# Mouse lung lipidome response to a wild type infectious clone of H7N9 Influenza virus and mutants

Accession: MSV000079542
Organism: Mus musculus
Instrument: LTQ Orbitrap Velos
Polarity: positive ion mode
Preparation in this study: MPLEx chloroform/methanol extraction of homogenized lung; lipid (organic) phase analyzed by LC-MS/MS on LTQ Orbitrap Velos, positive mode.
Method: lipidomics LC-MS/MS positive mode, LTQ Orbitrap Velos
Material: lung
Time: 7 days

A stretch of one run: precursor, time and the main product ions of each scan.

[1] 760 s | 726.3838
268.316:206 369.277:213 383.252:205 407.279:192 411.047:192 508.459:434 509.358:251 533.306:360 540.282:205 551.257:225 599.459:389 603.707:324 628.682:999 646.365:330 648.269:286 655.171:215 666.425:532 667.180:493 668.358:285 681.412:818 684.613:409 685.318:384 688.459:278 691.535:187 699.606:184 707.903:345 708.531:660 715.525:454

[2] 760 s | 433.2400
98.984:999 208.953:71 210.950:87 244.998:38 265.051:23 319.110:21 320.114:62 321.115:112 376.175:48 377.088:20 377.179:120

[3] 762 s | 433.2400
127.067:25 141.127:22 208.939:28 210.911:37 275.071:26 289.139:31 318.942:29 320.841:237 321.858:34 322.835:209 375.387:50 376.157:320 377.147:999 378.023:26 388.208:27 415.213:76 416.313:22

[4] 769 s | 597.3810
252.145:172 355.095:147 405.297:148 410.345:212 450.397:274 456.411:166 480.530:190 481.344:154 487.513:157 495.092:147 509.390:314 515.203:169 517.499:252 524.363:271 525.188:254 531.277:149 537.376:317 539.518:226 540.329:177 541.236:310 542.106:320 551.501:323 552.356:807 553.198:455 561.343:155 579.535:999 580.384:263 589.554:205

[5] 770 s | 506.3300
143.986:21 164.036:21 250.773:25 319.098:24 326.038:24 351.045:23 375.172:50 376.176:431 377.179:586 402.205:24 431.222:27 432.237:311 433.241:999 471.261:30 489.304:661 499.271:29

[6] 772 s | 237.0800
116.968:590 134.979:88 152.990:25 195.036:999 237.084:134

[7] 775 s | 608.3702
177.104:198 266.316:110 267.302:131 322.821:131 323.906:139 406.356:111 460.276:131 464.731:232 491.401:175 499.541:128 507.343:134 510.563:266 527.353:114 534.463:163 545.236:256 548.327:235 549.157:213 550.317:159 552.207:131 555.400:116 560.162:122 563.370:277 565.099:142 588.723:115 590.318:939 591.305:999 592.119:222 597.451:155

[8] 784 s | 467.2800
104.127:92 177.122:23 184.011:228 211.092:38 215.106:36 219.194:24 313.345:29 346.258:32 354.097:38 363.285:53 379.283:24 391.149:57 395.262:57 404.247:61 407.339:64 409.192:107 411.098:42 421.667:61 422.500:110 423.772:22 426.271:46 431.169:33 437.023:35 446.215:23 449.198:474 450.361:999 451.240:23 459.053:96

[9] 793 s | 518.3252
184.006:241 455.367:24 459.338:43 472.383:27 473.328:82 500.325:999 501.327:280

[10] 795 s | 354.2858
103.066:999 175.115:740 266.983:29 309.169:54 336.359:124 337.199:340

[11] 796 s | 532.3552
319.110:42 375.173:999 431.235:782 487.298:272 532.355:56

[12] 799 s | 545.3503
130.949:109 184.062:223 197.094:145 254.088:106 345.118:105 359.444:102 387.367:143 409.318:141 410.502:267 417.438:210 440.130:102 446.374:202 458.541:113 464.324:231 471.051:162 482.393:359 485.273:398 486.815:240 499.497:127 500.403:390 501.090:406 501.992:106 509.198:210 513.100:276 527.230:999 528.105:424 529.112:159 536.953:109

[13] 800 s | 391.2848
71.105:120 113.078:328 148.943:999 166.975:189 260.998:290 279.086:936 331.128:25 346.235:27 373.259:76

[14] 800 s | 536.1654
147.066:39 149.045:670 167.056:150 221.084:119 223.064:81 225.043:73 239.095:54 281.051:786 283.030:22 299.062:999 326.966:89 341.018:90 344.977:346 359.029:128 415.037:181

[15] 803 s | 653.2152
201.136:108 277.190:115 341.301:238 369.284:221 384.296:118 442.400:121 468.330:994 469.352:133 479.276:108 513.197:119 515.680:145 543.688:120 546.784:205 550.262:175 555.428:132 559.369:189 572.693:161 577.145:334 590.384:206 593.371:346 595.359:451 597.457:195 605.484:141 607.293:236 617.115:182 634.608:171 635.413:999 636.524:159

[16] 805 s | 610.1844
149.045:192 167.055:36 221.084:314 225.042:27 239.095:147 266.999:72 281.052:169 285.010:411 299.062:244 344.977:60 355.070:999 400.985:142 415.037:107 418.996:78 425.327:24

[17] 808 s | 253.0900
85.055:27 99.116:30 113.128:25 123.150:45 137.066:65 147.101:24 151.149:68 153.098:61 165.152:39 167.095:24 169.008:63 171.060:38 175.132:30 177.174:49 189.194:42 193.071:105 195.049:316 197.065:119 207.251:157 208.197:53 211.113:421 219.131:30 225.185:66 235.263:999 236.133:25

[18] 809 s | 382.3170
103.058:999 119.102:21 175.126:442 176.074:25 224.198:30 250.211:20 280.333:33 284.340:73 303.182:22 319.252:45 322.266:57 323.139:44 324.122:56 324.994:45 334.979:23 337.219:472 337.921:52 340.211:33 342.196:29 346.298:30 347.290:52 352.040:46 364.281:308 365.226:102

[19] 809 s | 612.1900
149.045:637 151.042:128 167.055:145 221.084:729 222.085:186 223.051:237 223.080:316 239.094:207 241.094:116 267.002:140 279.115:402 281.051:348 283.049:146 285.010:818 286.011:420 287.007:874 299.063:294 300.063:148 301.059:324 346.973:102 355.070:541 356.071:386 357.068:999 400.984:124 402.982:272 417.034:128 420.995:119 539.095:93

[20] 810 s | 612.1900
223.166:22 267.128:26 281.031:32 355.067:314 356.069:229 357.073:742 373.188:34 549.425:45 552.504:25 567.401:42 579.299:45 593.703:21 595.223:999 596.245:23

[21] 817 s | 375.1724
263.047:521 319.110:999 375.173:495

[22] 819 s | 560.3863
123.121:144 163.168:96 183.935:121 271.210:104 295.265:138 324.364:96 363.309:118 366.383:107 388.436:253 403.328:330 423.423:129 431.239:97 437.305:155 461.360:206 479.236:333 487.407:224 496.670:139 497.438:355 501.404:169 502.338:148 515.449:999 516.401:198 524.091:96 525.721:120 538.848:156 542.202:786 543.475:841 551.365:153

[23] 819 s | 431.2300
98.984:999 149.045:23 208.953:282 210.950:145 319.110:219 320.922:36 343.015:48 361.025:73 375.172:525

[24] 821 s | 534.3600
195.004:23 375.172:84 376.176:373 377.179:488 431.234:53 432.239:474 433.241:999 474.873:37 488.301:119 489.304:870 534.362:343

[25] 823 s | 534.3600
432.273:76 433.238:154 488.376:168 489.352:999

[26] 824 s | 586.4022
163.085:58 177.160:64 179.092:47 194.946:46 293.300:65 313.325:49 339.274:46 353.194:50 359.275:59 387.118:66 411.144:105 415.398:46 431.257:119 440.473:87 472.294:60 483.757:59 487.260:999 505.569:194 510.610:87 512.357:46 523.315:392 526.260:174 541.339:264 544.852:89 550.249:96 551.432:123 568.322:376 569.410:967

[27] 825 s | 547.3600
291.114:23 405.334:21 487.353:80 488.508:35 489.436:25 502.322:235 503.555:27 529.318:165 530.421:999

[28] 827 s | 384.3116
175.077:164 227.120:267 251.125:25 272.315:53 321.226:81 324.035:44 325.161:77 337.309:318 339.292:999 348.339:25 349.182:28 366.230:263 367.245:86

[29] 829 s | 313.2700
109.081:113 123.139:91 129.102:73 137.129:85 149.079:157 169.125:45 171.195:50 183.067:473 184.138:212 201.256:121 205.069:814 209.118:60 214.059:43 221.220:39 225.168:42 239.182:309 249.173:68 253.198:626 257.318:248 267.294:115 268.258:162 269.197:49 271.231:491 272.069:58 277.260:86 281.233:238 295.206:999 296.225:167

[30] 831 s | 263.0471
105.071:22 107.031:39 113.149:21 127.113:20 135.096:36 137.109:57 139.177:47 149.167:135 167.081:22 191.209:25 201.248:20 202.100:53 205.190:116 207.184:64 216.262:34 217.101:68 217.963:29 219.277:34 221.060:76 222.048:116 235.189:77 244.095:149 245.220:999 246.242:115

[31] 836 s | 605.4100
265.219:48 267.309:27 545.274:39 546.454:204 547.384:999 549.287:58 587.415:27 588.362:31

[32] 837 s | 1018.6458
403.318:157 469.499:145 531.268:692 532.209:999 587.300:100 646.647:59 699.141:79 849.529:462 902.715:183 929.136:69 933.713:243 956.629:122 958.153:208 958.897:90 959.716:107 1000.712:449 1001.635:873 1016.923:231

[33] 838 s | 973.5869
263.081:47 319.115:67 375.180:520 431.233:454 487.308:999 488.409:22 917.540:23

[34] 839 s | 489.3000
319.110:60 320.113:193 321.115:214 375.173:113 376.175:619 377.179:999 432.239:29 433.242:82

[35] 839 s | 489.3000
376.180:68 377.142:102 431.339:26 432.270:299 433.230:999

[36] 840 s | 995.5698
509.286:999 510.169:24 883.507:41 939.527:430 940.693:26

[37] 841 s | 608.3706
262.091:97 267.225:259 308.137:129 423.319:168 467.313:102 472.226:158 473.306:149 478.441:205 504.394:107 505.355:100 510.453:291 517.373:212 533.437:243 547.311:472 548.341:435 549.184:207 550.393:303 551.317:203 552.225:573 553.295:306 561.410:273 562.593:331 563.464:346 567.329:122 573.531:140 578.294:145 590.435:999 591.326:801

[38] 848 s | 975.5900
263.081:66 263.994:120 319.077:56 352.429:65 375.210:735 376.247:569 377.220:189 431.258:305 432.203:294 433.372:111 487.410:900 488.309:999 489.369:696 643.927:54 647.220:50 691.189:84 721.165:75 736.479:66 790.625:66 803.776:124 854.349:51 857.880:58 861.792:53 891.262:165 916.236:74 919.493:334 931.625:87 957.541:224

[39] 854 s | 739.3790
274.174:734 275.337:570 365.378:350 437.211:269 477.301:288 497.489:245 545.384:899 552.000:270 554.615:600 574.658:378 598.454:306 633.064:301 641.589:478 652.505:284 653.429:286 658.539:325 663.480:282 664.435:392 676.447:295 679.470:400 681.472:444 694.757:285 695.441:392 696.116:461 703.417:470 706.796:544 721.478:999 739.378:977

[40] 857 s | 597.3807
184.088:203 342.241:120 344.153:156 353.068:146 356.186:215 362.009:204 415.355:195 427.277:116 482.398:134 492.143:270 495.172:360 497.397:134 505.414:314 523.383:166 524.493:161 534.194:222 537.599:252 538.431:350 539.456:589 541.263:146 542.390:128 551.876:150 552.769:321 553.430:285 561.413:234 579.382:999 580.395:542 587.912:141

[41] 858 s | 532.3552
319.110:40 375.173:999 431.236:771 487.298:262 532.356:51

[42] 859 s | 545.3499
104.107:33 121.065:35 133.086:91 165.091:45 184.073:999 185.077:333 186.078:220 209.117:24 247.205:41 291.232:64 445.209:23 528.330:27

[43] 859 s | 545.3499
184.007:377 184.983:161 186.000:90 361.250:43 501.278:113 527.455:84 528.386:599 529.404:999

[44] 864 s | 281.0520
105.010:55 109.140:45 111.119:61 123.166:43 137.111:34 155.170:56 167.180:54 169.143:46 197.210:54 207.121:86 211.190:109 217.232:32 219.210:33 221.233:51 223.063:77 225.126:61 235.278:105 236.111:31 245.246:249 246.182:55 249.168:54 250.301:102 251.230:47 262.242:135 263.223:999 264.306:72 265.266:45 266.108:36

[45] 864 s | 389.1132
91.076:247 184.123:262 333.091:999 333.137:674 354.048:306 376.930:355 384.941:296

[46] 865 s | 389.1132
91.100:50 100.075:50 149.074:70 167.122:93 185.150:54 223.197:52 245.244:47 254.267:88 255.201:41 277.168:126 279.226:149 282.094:39 293.240:61 297.130:247 305.115:78 325.209:76 329.202:273 331.292:147 332.144:189 333.083:999 334.024:70 344.211:335 345.386:53 347.020:73 353.382:152 354.420:66 371.175:872 372.116:197

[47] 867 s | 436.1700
297.076:30 298.062:30 299.040:160 373.078:81 390.367:161 391.094:999

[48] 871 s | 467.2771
209.127:38 215.138:60 255.275:52 280.113:66 313.342:46 353.708:38 361.307:36 371.162:81 383.431:41 386.214:61 389.297:364 404.396:131 407.222:156 407.890:43 409.175:49 411.208:98 417.267:39 421.328:116 422.450:266 423.991:33 425.991:52 434.041:40 435.254:261 439.654:70 449.255:999 450.272:182 458.426:40 464.493:38

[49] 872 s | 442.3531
95.089:73 97.128:41 109.073:58 111.127:40 123.054:55 125.073:59 137.097:73 144.052:38 144.932:372 151.052:61 161.119:39 165.048:83 179.107:72 221.169:296 239.108:734 245.137:272 263.152:120 270.176:141 271.121:256 281.260:64 361.234:46 365.226:97 379.206:210 382.210:48 383.238:632 397.238:999 424.294:289 425.264:127

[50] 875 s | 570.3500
104.107:460 105.110:131 125.000:68 184.073:999 185.077:334 186.078:194 509.203:33 552.336:33

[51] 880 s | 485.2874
95.981:11 96.069:10 111.044:12 121.064:16 133.086:28 147.063:10 299.221:17 364.010:10 442.977:10 485.281:999
